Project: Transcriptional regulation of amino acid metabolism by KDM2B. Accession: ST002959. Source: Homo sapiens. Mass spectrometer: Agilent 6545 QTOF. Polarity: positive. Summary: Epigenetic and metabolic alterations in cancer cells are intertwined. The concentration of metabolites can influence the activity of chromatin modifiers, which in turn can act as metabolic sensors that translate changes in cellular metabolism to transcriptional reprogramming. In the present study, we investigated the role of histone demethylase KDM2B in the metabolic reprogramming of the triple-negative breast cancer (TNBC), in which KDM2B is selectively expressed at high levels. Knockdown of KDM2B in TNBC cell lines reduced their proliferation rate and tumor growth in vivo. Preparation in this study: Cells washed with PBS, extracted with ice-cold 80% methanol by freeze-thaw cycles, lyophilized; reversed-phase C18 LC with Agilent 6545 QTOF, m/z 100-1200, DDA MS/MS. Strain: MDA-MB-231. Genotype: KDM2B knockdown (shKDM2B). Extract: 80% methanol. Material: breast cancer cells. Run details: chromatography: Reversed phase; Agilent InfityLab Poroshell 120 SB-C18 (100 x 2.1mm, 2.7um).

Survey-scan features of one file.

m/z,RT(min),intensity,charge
386.3617,17.54,9.1e5,-
373.3653,17.54,7.5e5,-
529.3362,17.54,6.4e5,-
572.4860,17.54,3.4e5,-
474.4683,17.54,3.3e5,-
275.1636,17.54,3.2e5,-
459.4424,17.54,2.1e5,-
842.8501,17.55,5.2e5,1
169.1330,17.55,2.8e5,-
97.0650,17.55,2.8e5,-
604.5496,17.55,2.6e5,-
498.4696,17.55,2.2e5,-
195.1011,17.55,2.0e5,-
841.8450,17.55,1.9e5,-
294.9417,17.55,1.9e5,-
162.0056,17.55,1.8e5,-
745.7081,17.55,1.8e5,-
465.3746,17.56,8.3e5,-
136.1117,17.56,5.2e5,-
284.2945,17.56,2.0e5,-
445.4247,17.57,6.1e5,-
492.4047,17.57,5.6e5,-
396.4066,17.57,4.3e5,-
121.9871,17.57,3.9e5,-
145.9895,17.57,2.2e5,-
522.4356,17.58,1.1e6,-
167.1540,17.58,3.4e5,-
555.9201,17.58,3.2e5,-
90.0917,17.58,2.6e5,-
293.1738,17.58,2.0e5,-
925.8601,17.58,2.0e5,-
534.4357,17.59,1.1e6,1
478.3899,17.59,6.3e5,-
314.2680,17.59,4.5e5,-
473.4568,17.59,3.8e5,-
160.9528,17.59,2.9e5,-
482.3677,17.59,2.6e5,-
210.0060,17.59,1.7e5,-
344.2253,17.60,5.8e5,-
185.1644,17.60,3.6e5,-
91.0571,17.60,3.6e5,-
629.3879,17.60,1.9e5,-
350.3262,17.62,5.7e5,-
353.2211,17.62,3.8e5,-
189.1301,17.62,1.8e5,-
483.4571,17.63,1.1e6,-
299.2576,17.63,5.4e5,-
245.1933,17.63,2.1e5,-
520.4223,17.63,1.9e5,-
394.3511,17.64,1.1e6,-
734.7548,17.64,1.1e6,1
373.3772,17.64,8.2e5,-
345.3177,17.64,7.9e5,-
272.2574,17.64,2.0e5,-
311.1842,17.64,2.0e5,-
327.2990,17.65,4.6e5,-
592.4956,17.65,4.3e5,-
139.0417,17.65,3.5e5,-
403.2479,17.65,2.2e5,-
232.1899,17.66,2.2e5,-
530.3387,17.66,2.2e5,-
108.0809,17.66,1.8e5,-
205.9872,17.67,9.5e5,-
120.9792,17.67,8.4e5,-
373.3651,17.67,8.2e5,-
443.4446,17.67,7.3e5,-
130.1588,17.67,6.7e5,-
590.5579,17.67,4.5e5,-
290.1587,17.67,3.5e5,-
572.5333,17.67,3.5e5,-
131.9611,17.67,2.9e5,-
565.5049,17.67,2.7e5,-
608.4536,17.69,5.8e5,1
130.9626,17.69,5.3e5,-
731.7272,17.69,4.3e5,-
578.4135,17.69,3.0e5,-
574.5361,17.69,2.9e5,-
672.4135,17.69,2.9e5,-
111.0805,17.69,2.6e5,-
83.0854,17.69,2.5e5,-
618.5300,17.69,2.2e5,-
630.3889,17.69,1.8e5,-
88.9686,17.69,1.8e5,-
472.4529,17.70,8.6e5,-
121.0678,17.70,8.6e5,-
509.3196,17.70,8.3e5,1
709.5979,17.70,4.6e5,-
780.7245,17.70,2.1e5,-
433.4419,17.70,1.8e5,-
658.5061,17.71,1.5e6,1
702.5334,17.71,9.5e5,1
451.3942,17.71,7.0e5,-
317.3035,17.71,6.1e5,-
300.2888,17.71,5.8e5,-
811.7913,17.71,2.1e5,-
387.3650,17.72,1.2e6,-
730.7249,17.72,1.1e6,-
331.2478,17.72,8.6e5,-
368.4248,17.72,6.8e5,-
396.4066,17.72,4.1e5,-
91.0392,17.72,3.1e5,-
297.1541,17.72,3.0e5,-
146.9735,17.72,2.5e5,-
946.8749,17.72,2.2e5,-
437.2224,17.72,2.2e5,-
85.0457,17.72,2.1e5,-
746.5604,17.73,5.5e5,-
864.7518,17.73,3.3e5,-
214.0890,17.73,3.2e5,-
534.4614,17.73,2.7e5,-
85.1000,17.73,2.5e5,-
1063.9166,17.73,2.1e5,-
242.2109,17.74,6.2e5,-
435.3974,17.74,5.2e5,-
744.7059,17.74,4.4e5,-
440.4279,17.74,2.9e5,-
537.3926,17.74,2.4e5,-
117.0909,17.74,2.3e5,-
829.8313,17.74,2.1e5,-
139.9628,17.74,2.0e5,-
176.1430,17.74,1.8e5,-
474.4679,17.75,2.9e5,-
131.0885,17.75,2.1e5,-
448.3485,17.77,5.1e5,-
309.2892,17.77,4.3e5,-
450.4124,17.77,3.3e5,-
397.4026,17.77,3.2e5,-
432.4499,17.78,1.1e6,-
200.1638,17.78,7.6e5,-
348.3357,17.78,4.1e5,-
564.5019,17.79,7.7e5,-
169.0855,17.79,3.6e5,-
251.2362,17.79,2.1e5,-
90.0916,17.79,1.8e5,-
478.3900,17.80,8.4e5,-
466.4427,17.80,4.7e5,-
823.8099,17.80,2.6e5,-
468.3521,17.80,2.2e5,-
509.4222,17.81,4.7e5,-
469.4608,17.81,4.2e5,-
433.4423,17.81,3.4e5,-
925.8594,17.81,2.6e5,-
343.3022,17.81,2.2e5,-
150.0152,17.81,1.8e5,-
231.2133,17.81,1.7e5,-
368.3392,17.82,5.8e5,-
477.4143,17.82,4.4e5,-
364.2761,17.82,3.6e5,-
843.8544,17.82,3.4e5,-
790.5860,17.82,2.6e5,-
557.4735,17.82,2.2e5,-
131.9749,17.82,2.2e5,-
190.1795,17.82,1.9e5,-
863.7526,17.83,6.5e5,-
639.5381,17.83,3.4e5,-
297.2779,17.83,2.9e5,-
459.4592,17.83,2.9e5,-
508.4197,17.85,1.3e6,-
650.6615,17.85,8.8e5,-
573.5071,17.85,2.7e5,-
125.1071,17.85,2.5e5,-
156.9524,17.85,2.2e5,-
928.8343,17.85,2.2e5,-
625.3787,17.85,2.2e5,-
386.3887,17.85,2.1e5,-
423.4025,17.85,2.1e5,-
555.9204,17.86,4.0e5,-
194.1171,17.86,2.9e5,-
600.4122,17.87,6.8e5,1
354.3359,17.87,6.1e5,-
455.3122,17.87,3.5e5,-
688.5596,17.87,1.7e5,-
522.4357,17.88,1.3e6,-
706.6002,17.88,1.1e6,-
361.3125,17.88,3.9e5,-
587.3996,17.88,3.8e5,-
628.4668,17.88,3.8e5,-
600.5242,17.88,2.5e5,-
476.4127,17.89,1.4e6,-
454.4419,17.89,9.5e5,-
129.9795,17.89,7.2e5,-
686.4306,17.89,5.9e5,-
465.4489,17.89,5.6e5,-
479.3921,17.89,3.9e5,-
475.4138,17.89,3.8e5,-
506.4205,17.89,2.8e5,-
355.3376,17.89,2.6e5,-
245.1934,17.89,2.6e5,-
658.5252,17.89,2.6e5,-
952.8671,17.89,2.5e5,-
183.1011,17.89,2.2e5,-
329.0043,17.89,2.1e5,-
133.9599,17.89,1.8e5,-
234.1330,17.89,1.7e5,-
120.9792,17.90,8.4e5,-
641.4824,17.90,5.8e5,-
118.1226,17.90,4.8e5,-
396.4000,17.90,3.4e5,-
167.9821,17.90,2.0e5,-
305.1950,17.90,1.9e5,-
425.3794,17.91,6.8e5,-
385.3838,17.91,6.7e5,-
569.4162,17.91,6.1e5,-
353.3399,17.91,3.0e5,-
215.0394,17.91,2.8e5,-
134.0351,17.91,2.5e5,-
442.3013,17.91,2.3e5,-
811.7934,17.91,2.1e5,-
94.0415,17.91,1.7e5,-
93.0368,17.93,8.2e5,-
216.1585,17.94,6.5e5,-
157.1332,17.94,4.7e5,-
905.8212,17.94,3.4e5,-
169.1330,17.94,2.5e5,-
196.0132,17.94,2.2e5,-
139.9628,17.94,2.0e5,-
373.3652,17.95,8.6e5,-
752.6924,17.95,5.3e5,-
201.0059,17.95,3.6e5,-
90.0916,17.95,2.1e5,-
155.1062,17.95,2.0e5,-
929.8324,17.95,1.9e5,-
131.0884,17.95,1.7e5,-
730.4488,17.96,5.6e5,-
375.3292,17.96,1.7e5,-
530.4769,17.97,7.0e5,-
1061.9139,17.97,4.8e5,-
509.3738,17.98,8.4e5,1
840.8445,17.98,6.6e5,-
516.4155,17.98,3.9e5,-
174.9876,17.98,3.4e5,-
926.8604,17.98,2.5e5,-
125.0438,17.98,2.1e5,-
373.3763,17.99,8.8e5,-
468.4578,17.99,8.5e5,-
607.4777,17.99,7.4e5,-
707.6027,17.99,6.2e5,-
383.3510,17.99,3.1e5,-
498.4688,17.99,3.0e5,-
928.8333,17.99,2.9e5,-
620.4623,17.99,2.7e5,-
108.0808,17.99,2.1e5,-
176.1428,17.99,1.8e5,-
340.3392,18.01,4.4e5,-
256.2261,18.01,3.2e5,-
402.3822,18.01,3.2e5,-
602.5348,18.01,2.3e5,-
343.3016,18.01,1.9e5,-
533.4408,18.02,1.1e6,-
810.7874,18.02,5.2e5,-
297.1539,18.02,3.2e5,-
145.9895,18.02,1.7e5,-
431.2072,18.03,1.2e6,-
374.3054,18.03,7.8e5,-
439.4316,18.03,7.2e5,-
385.3838,18.03,7.0e5,-
376.3407,18.03,4.1e5,-
239.2365,18.03,3.2e5,-
604.5498,18.03,2.8e5,-
253.2876,18.03,1.7e5,-
862.7526,18.04,1.1e6,-
981.7968,18.04,6.0e5,-
330.3252,18.04,3.3e5,-
1062.9164,18.04,3.3e5,1
592.4282,18.04,3.2e5,-
609.4570,18.04,2.8e5,-
678.5401,18.04,2.6e5,-
710.5977,18.04,2.1e5,-
839.8394,18.05,9.2e5,-
828.8308,18.05,7.0e5,-
381.3731,18.05,5.3e5,-
509.4219,18.05,5.2e5,-
410.3888,18.05,4.8e5,-
687.4334,18.05,3.5e5,-
482.4378,18.05,3.0e5,-
593.9425,18.05,2.7e5,-
766.5660,18.05,2.5e5,-
107.0523,18.06,1.4e6,-
760.7725,18.06,8.9e5,1
465.4484,18.06,6.4e5,-
364.3411,18.06,3.8e5,-
262.9153,18.06,2.4e5,-
119.0854,18.06,2.1e5,-
688.5617,18.06,2.0e5,-
404.3549,18.06,1.9e5,-
282.2785,18.07,1.2e6,-
526.4888,18.07,1.1e6,-
980.7948,18.07,7.6e5,-
571.5282,18.07,7.3e5,-
408.3663,18.07,6.2e5,-
497.4218,18.07,4.9e5,-
189.1301,18.07,2.6e5,-
500.4659,18.07,2.0e5,-
809.8186,18.09,8.8e5,-
512.4740,18.09,5.7e5,-
396.4068,18.09,5.4e5,-
556.4442,18.09,4.3e5,-
629.3893,18.09,3.0e5,-
162.0056,18.09,2.5e5,-
215.0393,18.09,1.9e5,-
456.4307,18.10,8.4e5,-
405.2989,18.10,5.1e5,-
711.5563,18.10,2.4e5,-
571.9279,18.10,2.1e5,-
642.4802,18.10,2.0e5,-
121.0678,18.11,8.6e5,-
628.4976,18.11,7.5e5,1
125.9855,18.11,2.3e5,-
313.1430,18.11,1.9e5,-
471.4784,18.12,6.2e5,-
599.5235,18.12,5.6e5,1
634.3868,18.12,3.3e5,-
388.3667,18.12,3.3e5,-
369.3531,18.12,2.1e5,-
83.0857,18.12,1.7e5,-
672.5640,18.13,1.3e6,-
577.5202,18.13,1.2e6,-
944.8731,18.13,1.1e6,1
631.4958,18.13,6.5e5,1
184.9852,18.13,4.7e5,-
453.4298,18.13,4.5e5,-
484.4532,18.13,3.2e5,-
415.4222,18.13,2.2e5,-
137.0625,18.14,1.1e6,-
354.3359,18.14,5.8e5,-
91.0573,18.14,3.9e5,-
572.5310,18.14,3.5e5,-
574.5363,18.14,2.8e5,-
119.9807,18.14,2.4e5,-
271.2260,18.14,2.1e5,-
467.4634,18.15,1.1e6,-
401.3802,18.15,1.1e6,-
591.4276,18.15,9.5e5,-
633.3860,18.15,7.5e5,-
199.0105,18.15,6.9e5,-
586.3987,18.15,6.1e5,-
638.5340,18.15,5.5e5,-
89.0793,18.15,4.8e5,-
592.4958,18.15,4.4e5,-
669.5321,18.15,3.5e5,-
925.8607,18.15,2.8e5,-
374.3687,18.15,2.1e5,-
210.0060,18.15,1.8e5,-
227.2111,18.15,1.8e5,-
347.3323,18.17,1.5e6,-
606.4752,18.17,1.3e6,-
511.4717,18.17,1.3e6,-
363.2739,18.17,1.2e6,-
329.3223,18.17,1.2e6,-
373.3765,18.17,8.1e5,-
177.9800,18.17,7.8e5,-
153.0574,18.17,4.3e5,-
578.5211,18.17,4.2e5,-
534.4714,18.17,3.6e5,-
325.3100,18.17,3.1e5,-
565.5051,18.17,2.1e5,-
423.4023,18.17,2.0e5,-
585.5079,18.18,1.5e6,-
640.4787,18.18,1.3e6,-
395.4042,18.18,1.1e6,-
331.2479,18.18,8.2e5,-
680.5463,18.18,6.9e5,1
673.5639,18.18,6.1e5,-
523.4388,18.18,5.4e5,-
982.7968,18.18,3.8e5,-
448.3482,18.18,3.7e5,-
645.5106,18.18,3.7e5,-
124.0466,18.18,3.6e5,-
139.1225,18.18,2.7e5,-
602.5353,18.18,2.7e5,-
400.4044,18.18,2.2e5,-
120.5781,18.18,2.1e5,-
943.8712,18.19,1.3e6,-
385.3479,18.19,7.0e5,-
459.3009,18.19,4.6e5,-
811.7927,18.19,3.6e5,-
687.5568,18.19,3.6e5,-
610.1824,18.19,3.4e5,-
618.5299,18.19,3.3e5,-
946.8721,18.19,1.9e5,-
567.4979,18.20,1.0e6,1
136.1117,18.20,5.7e5,-
932.9353,18.20,5.1e5,-
519.4245,18.20,4.9e5,-
337.2214,18.20,4.3e5,-
642.4805,18.20,2.4e5,-
288.1948,18.20,2.0e5,-
414.2507,18.21,4.6e5,-
503.4298,18.21,3.8e5,-
592.4283,18.21,3.6e5,-
85.1003,18.21,2.8e5,-
369.3476,18.21,2.2e5,-
299.2569,18.21,2.1e5,-
371.2239,18.22,1.5e6,1
842.8506,18.22,5.3e5,-
369.2285,18.22,3.4e5,-
211.1798,18.22,3.1e5,-
380.2238,18.22,2.3e5,-
933.7949,18.22,2.0e5,-
869.6495,18.23,1.1e6,1
